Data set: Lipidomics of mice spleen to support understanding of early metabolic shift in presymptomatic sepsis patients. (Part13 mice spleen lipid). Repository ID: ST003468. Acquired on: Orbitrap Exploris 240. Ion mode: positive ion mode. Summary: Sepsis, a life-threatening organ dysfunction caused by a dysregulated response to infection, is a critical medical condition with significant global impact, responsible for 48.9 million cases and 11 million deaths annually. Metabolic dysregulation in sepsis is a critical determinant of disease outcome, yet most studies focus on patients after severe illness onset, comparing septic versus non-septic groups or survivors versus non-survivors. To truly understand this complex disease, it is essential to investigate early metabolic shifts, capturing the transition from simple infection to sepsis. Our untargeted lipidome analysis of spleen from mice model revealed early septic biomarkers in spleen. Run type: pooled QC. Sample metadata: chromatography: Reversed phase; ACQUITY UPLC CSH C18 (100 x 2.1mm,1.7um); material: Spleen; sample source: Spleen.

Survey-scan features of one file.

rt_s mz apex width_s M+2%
876 1253.231 7.4e5 9 -
876 1403.246 6.8e5 12 -
876 482.405 6.7e5 35 -
876 1204.392 6.4e5 4 -
876 1298.283 5.8e5 10 -
876 1203.388 5.3e5 5 -
876 968.317 5.0e5 10 -
877 1356.321 5.2e6 7 -
877 1354.333 2.8e6 3 -
877 1412.373 1.8e6 13 -
877 1175.349 1.4e6 4 -
877 926.270 8.8e5 29 -
877 704.212 7.1e5 27 -
877 852.251 6.1e5 18 -
877 415.037 5.3e5 5 -
878 1261.377 4.5e6 4 -
878 1131.332 2.4e6 4 51
878 1130.331 2.1e6 4 -
878 832.278 1.5e6 3 91
878 1134.332 1.4e6 2 -
878 1260.377 3.2e6 4 -
878 1042.244 1.4e6 3 -
878 1248.340 9.9e5 11 77
879 1084.343 1.5e6 3 110
879 1381.419 1.2e6 6 77
879 1380.421 7.6e5 6 -
879 1482.242 5.0e5 3 -
880 1058.275 4.3e6 5 -
880 702.214 1.4e6 95 -
880 1431.368 1.4e6 6 -
880 1483.423 1.3e6 4 -
880 658.612 1.3e6 4 -
880 618.618 8.2e5 3 -
880 1191.270 6.3e5 6 -
880 1433.377 6.1e5 4 -
880 372.102 5.2e5 10 -
881 1484.440 5.3e6 5 -
881 1443.219 4.4e6 3 -
881 1442.168 3.8e6 3 -
881 1463.328 3.6e6 3 -
881 1446.209 3.2e6 3 -
881 636.629 2.2e6 5 -
881 1408.367 2.1e6 4 79
881 1443.098 2.1e6 3 -
881 1446.095 1.2e6 3 -
881 1444.030 8.1e5 3 -
881 288.922 7.9e5 21 -
881 361.224 7.9e5 3 -
881 360.975 7.5e5 3 -
881 778.232 6.9e5 12 -
881 361.108 6.3e5 4 -
881 225.043 6.0e5 10 -
881 360.858 5.6e5 5 -
881 709.718 5.4e5 4 -
882 1444.640 4.0e6 4 -
882 1446.637 2.2e6 4 -
882 1444.708 1.4e6 4 -
882 1407.361 1.4e6 4 -
882 1427.380 1.1e6 4 -
882 360.608 7.0e5 4 -
882 1330.456 5.8e5 3 -
882 297.083 5.8e5 7 -
882 1417.278 6.1e6 37 -
882 1419.276 5.7e6 36 46
882 1469.429 1.1e6 4 -
882 223.064 7.7e5 17 -
882 1457.416 7.2e5 3 -
882 1192.262 5.7e5 8 -
883 879.745 6.3e5 3 -
883 881.245 5.2e5 5 -
884 1413.374 2.1e6 16 -
884 846.696 8.3e5 5 -
884 1220.344 1.1e6 20 -
884 1423.275 6.9e5 12 -
884 1251.334 6.2e5 5 -
885 996.310 2.3e6 4 74
885 1201.410 1.6e6 4 73
885 1200.411 1.3e6 4 -
885 1362.308 1.2e6 7 -
885 1477.343 9.0e5 29 -
885 1172.375 7.2e5 3 -
885 872.710 6.3e5 8 -
886 966.263 4.0e6 4 82
886 1065.427 1.6e6 3 52
886 1064.426 1.5e6 3 -
886 1024.310 6.3e5 6 -
887 1418.277 7.0e6 36 -
887 1416.278 4.4e6 36 -
887 1473.338 2.6e6 9 85
887 846.293 1.6e6 3 70
887 663.533 3.4e6 4 14
887 1309.385 2.4e6 3 67
887 1272.128 2.3e6 3 32
887 1308.384 1.5e6 4 -
887 607.566 1.4e6 4 -
887 1041.246 1.2e6 6 -
887 684.650 8.6e5 4 -
887 341.305 7.6e5 3 -
887 1427.445 7.0e5 4 -
887 1025.306 6.6e5 8 45
887 715.546 5.2e5 3 -
888 670.635 5.3e5 3 -
889 1465.229 1.5e6 11 18
889 1235.325 5.8e5 7 -
890 1300.352 5.2e5 3 -
891 1369.184 5.6e6 4 95
891 1368.184 3.8e6 4 -
891 1303.422 1.5e6 3 -
891 1249.348 1.1e6 5 -
891 777.233 9.1e5 15 -
891 285.010 7.9e5 5 -
891 1178.210 6.9e5 5 -
891 268.978 6.1e5 6 -
891 1290.421 5.0e6 3 -
891 1304.429 4.5e6 3 101
891 1263.199 3.2e6 3 76
891 1424.246 3.0e6 4 108
891 1159.184 2.0e6 3 75
891 1285.322 1.9e6 3 45
891 1249.234 1.9e6 4 -
891 203.086 1.8e6 4 -
891 1263.548 1.8e6 4 -
891 1328.319 1.5e6 6 -
891 299.062 1.4e6 6 -
891 1429.352 1.4e6 4 96
891 355.070 1.3e6 6 -
891 1309.309 1.3e6 3 57
891 1289.404 1.3e6 3 -
891 1185.304 1.1e6 3 -
891 1263.642 8.6e5 3 -
891 1294.283 8.5e5 3 -
891 992.760 8.0e5 4 -
891 1296.284 7.6e5 6 -
891 906.260 6.5e5 5 -
891 1247.370 6.4e5 3 -
891 908.257 5.9e5 5 -
891 1177.212 5.7e5 4 -
891 227.450 5.6e5 3 -
891 315.853 5.4e5 3 -
891 315.604 5.3e5 3 -
891 316.103 5.3e5 3 -
891 1454.439 5.2e5 5 -
892 1464.230 2.9e6 11 -
892 359.028 1.4e6 5 -
892 1428.350 8.1e5 4 -
892 1456.437 6.1e5 7 -
893 996.309 8.8e5 4 -
893 1352.251 6.8e5 7 -
893 1205.348 9.3e5 4 -
893 916.754 8.0e5 6 -
894 1279.333 6.4e6 4 80
894 1278.332 5.0e6 4 -
894 1334.395 1.8e6 3 -
894 1037.342 1.5e6 4 51
894 1036.341 1.4e6 4 -
894 1482.382 5.5e5 3 -
894 1455.439 5.2e5 6 -
895 650.645 6.7e6 4 12
895 672.627 3.9e6 4 15
895 632.634 2.0e6 4 15
895 1415.373 1.7e6 17 -
895 723.734 1.6e6 4 18
895 1405.475 5.4e5 3 84
896 918.300 8.7e5 3 69
896 1158.362 8.2e5 3 93
897 1364.279 4.8e6 5 -
897 758.670 2.6e6 7 13
897 996.310 6.4e5 3 -
897 800.716 6.0e5 6 -
897 1336.250 5.8e5 4 -
898 744.654 1.7e6 7 16
898 738.549 1.2e6 25 23
898 732.617 1.2e6 6 -
899 1147.327 5.0e6 5 64
899 1146.327 4.2e6 5 -
899 1210.291 2.6e6 5 -
899 1338.303 9.4e5 6 -
899 1202.392 6.5e5 4 -
899 786.701 5.1e5 5 -
899 1394.363 4.9e5 4 -
899 1398.266 6.0e6 15 -
899 1206.293 5.1e6 5 -
899 812.655 2.2e6 4 -
899 1339.302 1.3e6 6 -
899 1212.292 8.2e5 5 -
900 1274.429 1.1e6 3 -
900 833.583 6.3e5 4 -
901 1449.400 5.5e5 4 -
901 1382.398 9.5e5 3 -
902 1488.314 5.6e5 11 -
903 953.263 1.1e6 4 -
903 1307.315 4.9e5 10 -
903 1455.330 2.3e6 18 98
903 1138.444 1.6e6 3 92
903 1460.324 5.5e5 12 -
904 1040.282 2.3e6 3 84
904 1116.256 5.0e5 2 -
905 805.237 1.8e6 4 -
905 1353.417 8.8e5 3 -
905 359.028 8.1e5 5 -
